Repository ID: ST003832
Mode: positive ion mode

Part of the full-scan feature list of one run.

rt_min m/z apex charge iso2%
2.83 252.107 4.3e4 - -
2.86 204.050 2.0e5 - -
2.86 716.184 7.8e4 - -
2.86 244.042 7.5e4 - -
2.86 591.205 5.2e4 - -
2.86 720.144 4.9e4 - -
2.88 469.073 1.8e5 - -
2.88 775.148 1.2e5 - -
2.88 215.066 9.6e4 - -
2.88 753.166 7.6e4 - -
2.88 509.128 7.4e4 - -
2.88 431.039 6.5e4 - -
2.88 468.078 5.3e4 - -
2.91 415.065 3.5e5 - -
2.91 510.124 2.7e5 1 -
2.91 446.095 2.6e5 - -
2.91 463.065 1.3e5 - -
2.91 514.157 1.0e5 - -
2.91 414.068 9.9e4 - -
2.91 482.131 8.7e4 - -
2.91 205.051 8.6e4 - -
2.91 169.097 8.5e4 - -
2.91 574.178 8.1e4 - -
2.91 774.151 6.5e4 - -
2.91 239.087 6.3e4 - -
2.91 528.175 5.5e4 - -
2.91 227.066 4.4e4 - -
2.91 138.055 4.1e4 - -
2.94 170.092 9.1e4 - -
2.94 145.030 9.1e4 - -
2.94 369.102 8.6e4 - -
2.94 229.082 8.0e4 - -
2.94 156.029 7.8e4 - -
2.94 167.093 7.1e4 - -
2.94 188.128 7.1e4 - -
2.94 129.102 5.4e4 - -
2.94 374.071 5.0e4 - -
2.94 296.097 4.5e4 - -
2.94 480.132 4.1e4 - -
2.96 304.299 2.8e5 1 -
